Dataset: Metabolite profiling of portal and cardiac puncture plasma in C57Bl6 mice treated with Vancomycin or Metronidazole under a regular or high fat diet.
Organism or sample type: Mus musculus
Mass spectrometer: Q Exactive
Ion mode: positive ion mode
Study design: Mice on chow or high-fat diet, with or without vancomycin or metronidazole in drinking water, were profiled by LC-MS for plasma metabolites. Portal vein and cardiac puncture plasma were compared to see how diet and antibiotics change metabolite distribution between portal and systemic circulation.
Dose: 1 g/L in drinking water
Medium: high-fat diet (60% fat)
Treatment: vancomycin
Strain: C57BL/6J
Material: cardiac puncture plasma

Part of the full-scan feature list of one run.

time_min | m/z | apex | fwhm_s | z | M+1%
9.08 | 273.119 | 9.1e5 | 3 | - | -
9.09 | 119.083 | 2.5e6 | 5 | - | -
9.09 | 141.071 | 4.9e5 | 5 | - | -
9.09 | 202.037 | 2.2e5 | 3 | - | -
9.10 | 294.211 | 6.1e5 | 4 | 1 | 15
9.10 | 100.075 | 2.6e5 | 1 | - | -
9.10 | 628.377 | 5.7e5 | 9 | - | -
9.12 | 628.879 | 3.7e5 | 9 | - | -
9.12 | 126.054 | 2.5e5 | 90 | - | -
9.13 | 276.201 | 2.4e6 | 4 | 1 | 12
9.13 | 673.907 | 2.3e5 | 1 | - | -
9.13 | 118.065 | 2.7e5 | 9 | - | -
9.14 | 454.281 | 1.8e5 | 9 | - | -
9.16 | 159.123 | 1.4e6 | 3 | - | -
9.16 | 141.113 | 2.8e5 | 5 | - | -
9.16 | 157.169 | 1.7e6 | 1 | - | -
9.18 | 278.216 | 3.8e5 | 4 | - | -
9.18 | 672.403 | 1.1e6 | 9 | 2 | 65
9.18 | 208.038 | 5.0e5 | 16 | - | -
9.20 | 102.127 | 2.6e6 | 9 | - | -
9.20 | 229.117 | 3.0e5 | 6 | - | -
9.20 | 243.181 | 2.6e5 | 4 | 2 | 34
9.25 | 84.959 | 6.5e5 | 3 | - | -
9.25 | 174.134 | 3.8e5 | 4 | - | -
9.25 | 241.029 | 9.5e5 | 6 | 1 | 8
9.25 | 95.060 | 3.5e5 | 2 | - | -
9.26 | 276.099 | 1.8e5 | 5 | 1 | 13
9.26 | 113.090 | 5.7e5 | 2 | - | -
9.26 | 140.606 | 7.8e5 | 4 | - | -
9.26 | 469.291 | 1.9e5 | 9 | - | -
9.26 | 110.581 | 1.8e5 | 3 | - | -
9.27 | 95.060 | 5.2e5 | 3 | 1 | 8
9.27 | 113.090 | 5.1e5 | 1 | - | -
9.27 | 650.892 | 3.0e5 | 9 | 2 | 43
9.28 | 292.196 | 2.9e6 | 5 | 1 | 12
9.28 | 140.603 | 2.0e5 | 3 | - | -
9.28 | 279.202 | 5.5e5 | 4 | 1 | 13
9.28 | 113.090 | 5.3e5 | 3 | - | -
9.28 | 650.390 | 5.1e5 | 10 | 1 | 25
9.29 | 167.012 | 2.9e6 | 6 | - | -
9.29 | 197.100 | 9.7e5 | 4 | 1 | 6
9.29 | 171.185 | 5.2e5 | 63 | - | -
9.29 | 176.115 | 9.3e5 | 5 | - | -
9.29 | 694.415 | 8.8e5 | 9 | 2 | 66
9.29 | 468.956 | 2.8e5 | 7 | - | -
9.29 | 158.092 | 2.2e5 | 5 | - | -
9.29 | 371.210 | 2.0e5 | 3 | 1 | 19
9.30 | 102.127 | 2.5e6 | 1 | - | -
9.30 | 349.228 | 1.2e6 | 3 | 1 | 15
9.30 | 84.959 | 5.8e5 | 2 | - | -
9.30 | 130.097 | 3.1e5 | 5 | - | -
9.31 | 102.127 | 2.7e6 | 3 | - | -
9.31 | 287.140 | 1.3e6 | 3 | 1 | 14
9.31 | 177.122 | 2.8e5 | 5 | 1 | 7
9.33 | 189.134 | 3.2e5 | 4 | - | -
9.33 | 144.101 | 2.0e5 | 4 | - | -
9.33 | 143.996 | 6.3e5 | 1 | - | -
9.34 | 240.028 | 1.9e5 | 6 | - | -
9.35 | 84.959 | 5.3e5 | 2 | - | -
9.35 | 245.074 | 3.4e5 | 133 | 1 | 13
9.35 | 143.996 | 6.6e5 | 12 | - | -
9.35 | 110.071 | 6.1e5 | 3 | - | -
9.35 | 157.073 | 2.1e5 | 7 | - | -
9.37 | 133.096 | 5.8e5 | 1 | - | -
9.37 | 110.071 | 5.6e5 | 5 | - | -
9.37 | 274.185 | 1.8e5 | 4 | - | -
9.37 | 102.127 | 2.6e6 | 9 | - | -
9.37 | 116.070 | 5.4e5 | 1 | - | -
9.38 | 178.058 | 1.2e6 | 4 | - | -
9.38 | 115.086 | 2.0e5 | 1 | - | -
9.39 | 148.042 | 6.8e5 | 4 | - | -
9.39 | 116.070 | 1.8e6 | 1 | - | -
9.41 | 178.058 | 1.2e6 | 4 | - | -
9.41 | 118.086 | 2.5e6 | 2 | - | -
9.42 | 167.012 | 2.4e6 | 4 | - | -
9.42 | 212.102 | 3.8e5 | 5 | 1 | 14
9.42 | 70.065 | 2.4e5 | 4 | - | -
9.43 | 115.086 | 1.6e6 | 3 | 1 | 5
9.43 | 716.429 | 5.3e5 | 10 | 2 | 71
9.43 | 483.966 | 3.1e5 | 8 | - | -
9.43 | 155.078 | 6.4e5 | 4 | - | -
9.44 | 118.086 | 2.0e6 | 5 | - | -
9.44 | 72.080 | 9.3e5 | 2 | - | -
9.45 | 483.632 | 4.2e5 | 8 | 1 | 12
9.46 | 89.107 | 1.7e6 | 5 | 1 | 5
9.46 | 163.143 | 2.4e5 | 4 | - | -
9.47 | 72.080 | 1.2e6 | 3 | 1 | 5
9.47 | 130.086 | 7.0e5 | 1 | - | -
9.49 | 125.986 | 2.0e6 | 2 | - | -
9.50 | 84.080 | 5.5e5 | 1 | - | -
9.50 | 221.148 | 2.9e5 | 3 | 1 | 11
9.51 | 115.086 | 9.8e5 | 4 | - | -
9.51 | 125.985 | 1.9e6 | 2 | - | -
9.52 | 694.415 | 3.7e5 | 11 | - | -
9.53 | 262.149 | 1.9e5 | 5 | - | -
9.53 | 148.109 | 9.8e5 | 4 | 1 | 7
9.53 | 185.068 | 3.7e5 | 5 | - | -
9.54 | 84.080 | 1.8e6 | 4 | 1 | 7
9.54 | 170.091 | 5.5e5 | 6 | - | -
9.54 | 191.076 | 5.3e5 | 5 | - | -
9.54 | 231.064 | 4.2e5 | 5 | - | -
9.55 | 129.101 | 1.6e6 | 4 | 1 | 8
9.55 | 132.076 | 8.9e5 | 7 | - | -
9.55 | 498.307 | 5.2e5 | 8 | - | -
9.56 | 204.133 | 7.4e5 | 5 | 1 | 11
9.56 | 226.115 | 3.2e5 | 3 | - | -
9.57 | 738.442 | 3.2e5 | 9 | 2 | 76
9.57 | 248.111 | 2.0e5 | 4 | - | -
9.57 | 151.096 | 4.6e5 | 268 | - | -
9.57 | 498.641 | 3.7e5 | 10 | 3 | 52
9.57 | 128.070 | 2.1e5 | 41 | - | -
9.60 | 102.127 | 2.5e6 | 28 | - | -
9.60 | 246.154 | 6.5e5 | 3 | 1 | 10
9.61 | 125.986 | 1.7e6 | 18 | - | -
9.61 | 109.075 | 3.9e5 | 1 | - | -
9.62 | 716.930 | 1.8e5 | 10 | 1 | 15
9.63 | 118.085 | 9.0e5 | 1 | - | -
9.63 | 716.429 | 2.5e5 | 11 | - | -
9.65 | 127.099 | 2.9e5 | 4 | - | -
9.65 | 127.105 | 1.6e6 | 4 | 1 | 3
9.65 | 109.075 | 1.1e6 | 3 | 1 | 6
9.65 | 188.127 | 9.9e5 | 14 | 1 | 10
9.67 | 191.138 | 1.9e5 | 5 | - | -
9.67 | 513.317 | 4.3e5 | 9 | 1 | 7
9.68 | 144.101 | 8.3e5 | 4 | 1 | 9
9.69 | 513.651 | 2.0e5 | 9 | 3 | 47
9.70 | 122.071 | 1.2e6 | 5 | 1 | 8
9.70 | 512.982 | 5.5e5 | 9 | 1 | 17
9.70 | 144.047 | 3.3e5 | 4 | - | -
9.70 | 483.632 | 1.9e5 | 9 | - | -
9.78 | 118.086 | 5.8e5 | 28 | - | -
9.78 | 240.179 | 2.3e5 | 414 | - | -
9.79 | 75.099 | 4.3e5 | 2 | - | -
9.79 | 527.658 | 4.3e5 | 8 | 3 | 74
9.80 | 174.159 | 6.2e5 | 5 | - | -
9.80 | 75.099 | 5.0e5 | 2 | - | -
9.80 | 498.307 | 2.6e5 | 11 | - | -
9.80 | 189.170 | 2.0e5 | 5 | 1 | 12
9.81 | 435.110 | 2.6e5 | 4 | - | -
9.82 | 207.068 | 2.0e5 | 4 | 2 | 21
9.83 | 413.128 | 4.0e5 | 4 | 1 | 24
9.83 | 148.042 | 1.9e5 | 4 | - | -
9.88 | 170.091 | 2.8e5 | 5 | - | -
9.88 | 171.148 | 8.7e5 | 20 | - | -
9.93 | 227.112 | 1.3e6 | 5 | 1 | 11
9.93 | 125.986 | 1.3e6 | 12 | - | -
9.93 | 75.099 | 4.4e5 | 1 | - | -
9.93 | 542.333 | 2.8e5 | 10 | 3 | 87
9.95 | 75.099 | 4.6e5 | 3 | - | -
9.95 | 241.153 | 1.1e6 | 9 | 1 | 13
9.96 | 373.216 | 1.9e5 | 6 | - | -
10.00 | 171.095 | 3.7e5 | 11 | 1 | 9
10.02 | 84.959 | 2.5e5 | 4 | - | -
10.02 | 102.127 | 2.4e6 | 2 | - | -
10.03 | 124.086 | 2.0e5 | 4 | 1 | 9
10.04 | 527.992 | 1.8e5 | 10 | - | -
10.04 | 192.073 | 1.8e5 | 8 | 1 | 11
10.08 | 171.185 | 4.9e5 | 12 | - | -
10.08 | 102.127 | 2.3e6 | 4 | - | -
10.08 | 75.099 | 4.5e5 | 5 | - | -
10.09 | 84.959 | 2.5e5 | 22 | - | -
10.12 | 161.128 | 5.4e5 | 5 | 1 | 8
10.13 | 102.127 | 2.3e6 | 4 | - | -
10.13 | 125.986 | 1.2e6 | 5 | - | -
10.18 | 357.210 | 5.6e5 | 6 | 1 | 17
10.21 | 102.127 | 2.4e6 | 5 | - | -
10.22 | 75.099 | 3.9e5 | 2 | - | -
10.23 | 231.169 | 1.8e5 | 5 | - | -
10.24 | 167.012 | 1.1e6 | 6 | - | -
10.26 | 170.091 | 4.4e5 | 5 | - | -
10.26 | 143.996 | 3.3e5 | 18 | - | -
10.26 | 177.122 | 2.2e5 | 6 | - | -
10.29 | 102.127 | 2.4e6 | 7 | - | -
10.29 | 171.185 | 4.3e5 | 13 | - | -
10.29 | 128.070 | 1.8e5 | 4 | - | -
10.30 | 125.986 | 1.1e6 | 2 | - | -
10.33 | 188.115 | 2.8e5 | 4 | 2 | 20
10.34 | 75.099 | 4.6e5 | 2 | - | -
10.35 | 167.012 | 1.2e6 | 12 | - | -
10.35 | 125.986 | 1.1e6 | 4 | - | -
10.35 | 163.132 | 7.0e5 | 32 | - | -
10.36 | 113.107 | 3.3e5 | 2 | - | -
10.39 | 113.107 | 5.5e5 | 2 | 1 | 7
10.42 | 102.127 | 2.3e6 | 2 | - | -
10.43 | 198.123 | 2.0e5 | 4 | 1 | 15
10.44 | 102.127 | 2.3e6 | 1 | - | -
10.44 | 173.077 | 3.3e5 | 60 | - | -
10.48 | 75.099 | 4.4e5 | 3 | - | -
10.49 | 126.054 | 2.3e5 | 5 | - | -
10.53 | 102.127 | 2.3e6 | 15 | - | -
10.53 | 125.985 | 1.0e6 | 6 | - | -
10.53 | 171.185 | 4.4e5 | 37 | - | -
10.55 | 75.099 | 4.8e5 | 5 | - | -
10.57 | 104.106 | 5.1e5 | 2 | - | -
10.58 | 75.099 | 3.8e5 | 1 | - | -
10.58 | 258.119 | 1.8e5 | 2 | - | -
10.59 | 84.959 | 2.2e5 | 18 | - | -
10.60 | 125.985 | 1.1e6 | 4 | - | -
10.60 | 167.012 | 9.8e5 | 60 | - | -
10.60 | 104.106 | 5.9e5 | 2 | - | -
10.60 | 128.070 | 1.8e5 | 20 | - | -
10.60 | 296.064 | 7.1e5 | 4 | - | -
10.61 | 537.192 | 1.1e6 | 3 | 1 | 19
10.62 | 170.091 | 3.3e5 | 6 | - | -
10.63 | 259.106 | 1.9e5 | 4 | - | -
10.63 | 263.109 | 1.7e5 | 4 | - | -
10.63 | 121.068 | 9.8e5 | 4 | - | -
10.64 | 171.148 | 6.6e5 | 59 | - | -
10.68 | 260.195 | 3.8e5 | 4 | - | -
10.70 | 75.099 | 4.4e5 | 6 | - | -
10.75 | 84.959 | 2.0e5 | 49 | - | -
10.77 | 75.099 | 4.2e5 | 1 | - | -
10.80 | 75.099 | 4.2e5 | 1 | - | -
10.80 | 75.099 | 4.5e5 | 4 | - | -
10.81 | 141.958 | 2.2e5 | 55 | 1 | 3
10.81 | 102.127 | 2.3e6 | 2 | - | -
10.84 | 102.127 | 2.2e6 | 10 | - | -
10.85 | 126.054 | 2.3e5 | 21 | - | -
10.85 | 143.996 | 3.0e5 | 83 | - | -
10.92 | 123.593 | 5.7e5 | 2 | - | -
10.93 | 246.179 | 2.2e6 | 5 | 1 | 13
10.94 | 75.099 | 4.5e5 | 2 | - | -
10.98 | 205.153 | 3.5e5 | 5 | 1 | 12
10.99 | 128.070 | 1.7e5 | 2 | - | -
11.02 | 141.958 | 2.7e5 | 14 | - | -
11.06 | 102.127 | 2.1e6 | 3 | - | -
11.09 | 242.640 | 1.7e6 | 6 | 2 | 24
11.10 | 129.138 | 1.8e5 | 21 | - | -
11.12 | 128.070 | 1.7e5 | 7 | - | -
11.15 | 171.148 | 6.1e5 | 19 | - | -
11.17 | 102.127 | 2.3e6 | 10 | - | -
11.24 | 75.099 | 4.5e5 | 4 | - | -
11.25 | 129.101 | 7.3e5 | 2 | - | -
11.26 | 129.101 | 8.5e5 | 1 | - | -
11.29 | 125.985 | 8.6e5 | 6 | - | -
11.33 | 128.070 | 1.8e5 | 15 | 1 | 11
11.34 | 214.646 | 4.2e5 | 5 | 2 | 24
11.34 | 130.086 | 3.1e5 | 6 | 1 | 8
11.34 | 125.986 | 8.5e5 | 1 | - | -
11.34 | 171.185 | 4.3e5 | 7 | - | -
11.34 | 126.054 | 2.2e5 | 41 | - | -
11.35 | 190.162 | 2.2e6 | 5 | 1 | 3
11.36 | 141.958 | 3.2e5 | 27 | - | -
11.38 | 102.127 | 2.3e6 | 13 | - | -
11.38 | 118.086 | 1.9e5 | 171 | - | -
11.39 | 75.099 | 4.3e5 | 6 | - | -
11.40 | 163.132 | 6.9e5 | 41 | - | -
11.41 | 171.185 | 4.0e5 | 5 | - | -
11.44 | 125.986 | 8.2e5 | 3 | - | -
11.46 | 79.021 | 2.8e6 | 2 | - | -
11.48 | 75.099 | 4.5e5 | 1 | - | -
11.48 | 147.168 | 3.4e5 | 101 | - | -
11.49 | 125.985 | 8.3e5 | 2 | - | -
11.49 | 102.127 | 2.3e6 | 5 | - | -
11.50 | 171.185 | 4.1e5 | 7 | - | -
11.53 | 179.127 | 2.8e6 | 6 | 2 | 19
11.53 | 357.247 | 9.5e5 | 6 | 1 | 21
11.54 | 84.959 | 1.7e5 | 3 | - | -
11.55 | 102.127 | 2.2e6 | 2 | - | -
11.55 | 125.986 | 7.8e5 | 2 | - | -
11.57 | 129.138 | 2.3e5 | 35 | - | -
11.59 | 125.986 | 8.1e5 | 3 | - | -
11.59 | 102.127 | 2.1e6 | 2 | - | -
11.62 | 84.959 | 1.8e5 | 155 | - | -
11.63 | 118.064 | 1.8e5 | 6 | - | -
11.65 | 125.985 | 8.6e5 | 4 | - | -
11.65 | 75.099 | 4.2e5 | 3 | - | -
11.65 | 102.127 | 2.2e6 | 1 | - | -
11.66 | 102.127 | 2.1e6 | 2 | - | -
11.72 | 102.127 | 2.1e6 | 4 | - | -
11.74 | 126.054 | 2.1e5 | 10 | - | -
11.74 | 75.099 | 3.9e5 | 2 | - | -
11.74 | 79.021 | 2.6e6 | 2 | - | -
11.76 | 125.986 | 8.5e5 | 2 | - | -
11.76 | 129.138 | 2.1e5 | 55 | - | -
11.77 | 102.127 | 2.2e6 | 5 | - | -
11.78 | 171.148 | 6.2e5 | 158 | - | -
11.78 | 185.127 | 5.5e5 | 6 | 2 | 22
11.78 | 369.247 | 1.9e5 | 6 | - | -
11.81 | 125.986 | 8.0e5 | 2 | - | -
11.83 | 79.021 | 2.9e6 | 3 | - | -
11.83 | 125.986 | 7.7e5 | 2 | - | -
11.85 | 102.127 | 2.1e6 | 1 | - | -
11.86 | 171.185 | 4.0e5 | 25 | - | -
11.86 | 79.021 | 2.7e6 | 1 | - | -
11.86 | 125.986 | 7.8e5 | 3 | - | -
11.87 | 118.064 | 2.0e5 | 66 | - | -
11.89 | 75.099 | 4.1e5 | 1 | - | -
11.91 | 102.127 | 2.2e6 | 2 | - | -
11.91 | 75.099 | 4.4e5 | 7 | - | -
11.92 | 125.986 | 7.8e5 | 2 | - | -
11.93 | 79.021 | 2.8e6 | 2 | - | -
11.93 | 163.132 | 7.0e5 | 33 | - | -
11.93 | 125.986 | 8.4e5 | 4 | - | -
11.99 | 102.127 | 2.3e6 | 6 | - | -
11.99 | 167.012 | 8.3e5 | 38 | - | -
12.04 | 102.127 | 2.1e6 | 3 | - | -
12.04 | 125.986 | 7.8e5 | 3 | - | -
12.07 | 125.986 | 7.7e5 | 3 | - | -
12.08 | 75.099 | 4.1e5 | 1 | - | -
12.10 | 125.986 | 8.1e5 | 1 | - | -
12.11 | 126.054 | 2.1e5 | 37 | - | -
12.12 | 171.185 | 3.9e5 | 31 | - | -
12.13 | 167.012 | 7.4e5 | 1 | - | -
12.13 | 79.021 | 2.9e6 | 4 | - | -
12.13 | 125.986 | 8.0e5 | 3 | - | -
12.15 | 102.127 | 2.2e6 | 13 | - | -
12.15 | 167.012 | 7.6e5 | 232 | - | -
12.17 | 75.099 | 4.0e5 | 2 | - | -
12.18 | 75.099 | 4.5e5 | 2 | - | -
12.22 | 75.099 | 4.4e5 | 5 | - | -
12.24 | 125.986 | 7.6e5 | 3 | - | -
12.25 | 75.099 | 3.8e5 | 2 | - | -
12.25 | 79.021 | 2.8e6 | 3 | - | -
12.27 | 79.021 | 3.0e6 | 7 | - | -
12.28 | 125.986 | 7.4e5 | 1 | - | -
12.33 | 141.958 | 4.9e5 | 49 | - | -
12.33 | 75.099 | 4.2e5 | 6 | - | -
12.35 | 125.986 | 8.1e5 | 7 | - | -
12.37 | 75.099 | 3.8e5 | 2 | - | -
12.39 | 102.127 | 2.1e6 | 2 | - | -
12.40 | 79.021 | 2.8e6 | 2 | - | -
12.43 | 75.099 | 4.0e5 | 2 | - | -
12.44 | 125.986 | 7.4e5 | 3 | - | -
12.44 | 79.021 | 2.7e6 | 2 | - | -
12.44 | 143.996 | 2.6e5 | 20 | - | -
12.46 | 79.021 | 2.9e6 | 2 | - | -
12.48 | 141.958 | 5.0e5 | 4 | 1 | 3
12.50 | 79.021 | 2.9e6 | 3 | - | -
12.53 | 75.100 | 3.9e5 | 1 | - | -
12.53 | 126.054 | 2.2e5 | 11 | - | -
12.55 | 128.070 | 1.7e5 | 28 | - | -
12.57 | 79.021 | 2.8e6 | 2 | - | -
12.58 | 125.986 | 7.7e5 | 11 | - | -
12.61 | 79.021 | 2.9e6 | 2 | - | -
12.62 | 79.021 | 2.8e6 | 2 | - | -
12.62 | 75.099 | 4.1e5 | 3 | - | -
12.65 | 75.099 | 3.7e5 | 2 | - | -
12.66 | 125.985 | 7.1e5 | 2 | - | -
12.68 | 102.127 | 2.0e6 | 15 | - | -
12.68 | 79.021 | 2.8e6 | 3 | - | -
12.68 | 143.996 | 2.4e5 | 15 | 1 | 3
12.69 | 125.986 | 7.8e5 | 1 | - | -
12.69 | 75.099 | 4.2e5 | 2 | - | -
12.71 | 75.099 | 4.2e5 | 3 | - | -
12.75 | 125.986 | 7.2e5 | 2 | - | -
12.76 | 79.021 | 2.8e6 | 3 | - | -
12.76 | 126.054 | 2.1e5 | 8 | - | -
12.76 | 125.985 | 6.9e5 | 1 | - | -
12.79 | 128.070 | 1.8e5 | 10 | - | -
12.82 | 79.021 | 2.5e6 | 2 | - | -
12.83 | 125.985 | 7.9e5 | 4 | - | -
12.83 | 79.021 | 2.7e6 | 3 | - | -
12.84 | 75.099 | 4.4e5 | 8 | - | -
12.85 | 214.080 | 1.9e5 | 25 | - | -
12.87 | 79.021 | 2.7e6 | 1 | - | -
12.87 | 125.985 | 7.5e5 | 1 | - | -
12.90 | 79.021 | 2.9e6 | 2 | - | -
12.91 | 79.021 | 2.6e6 | 2 | - | -
12.91 | 279.684 | 2.4e5 | 9 | - | -
12.95 | 79.021 | 2.9e6 | 5 | - | -
12.97 | 79.021 | 2.6e6 | 2 | - | -
12.98 | 126.054 | 2.3e5 | 13 | - | -
12.98 | 125.986 | 7.3e5 | 4 | - | -
12.98 | 75.099 | 4.1e5 | 2 | - | -
13.02 | 79.021 | 2.8e6 | 1 | - | -
13.02 | 75.099 | 3.6e5 | 2 | - | -
13.04 | 79.021 | 2.8e6 | 4 | - | -
13.05 | 75.099 | 4.2e5 | 3 | - | -
13.08 | 102.127 | 2.1e6 | 11 | - | -
13.08 | 143.996 | 2.6e5 | 97 | - | -
13.09 | 141.958 | 5.8e5 | 35 | - | -
13.09 | 125.986 | 7.2e5 | 4 | - | -
13.12 | 126.054 | 2.3e5 | 10 | - | -
13.16 | 125.986 | 7.2e5 | 3 | - | -
13.16 | 102.127 | 2.0e6 | 13 | - | -
13.16 | 79.021 | 2.8e6 | 9 | - | -
13.16 | 128.070 | 1.7e5 | 19 | - | -
13.18 | 125.986 | 7.1e5 | 6 | - | -
13.21 | 118.064 | 2.1e5 | 29 | - | -
13.26 | 126.054 | 2.4e5 | 4 | - | -
13.28 | 79.021 | 2.6e6 | 3 | - | -
13.29 | 125.985 | 6.7e5 | 3 | - | -
13.29 | 79.021 | 2.5e6 | 2 | - | -
13.30 | 75.099 | 3.9e5 | 2 | - | -
13.30 | 126.054 | 2.3e5 | 8 | - | -
13.34 | 125.986 | 7.1e5 | 6 | - | -
13.39 | 102.127 | 2.0e6 | 5 | - | -
13.40 | 118.064 | 1.9e5 | 29 | - | -
13.40 | 75.099 | 4.1e5 | 4 | - | -
13.42 | 75.099 | 3.8e5 | 2 | - | -
13.43 | 79.021 | 2.6e6 | 2 | - | -
13.46 | 126.054 | 2.3e5 | 4 | - | -
13.46 | 79.021 | 2.6e6 | 3 | - | -
13.47 | 125.985 | 6.6e5 | 3 | - | -
13.50 | 75.099 | 4.3e5 | 3 | - | -
13.50 | 126.054 | 2.2e5 | 7 | - | -
13.51 | 79.021 | 2.5e6 | 1 | - | -
13.52 | 125.985 | 7.2e5 | 3 | - | -
13.52 | 141.958 | 6.6e5 | 7 | - | -
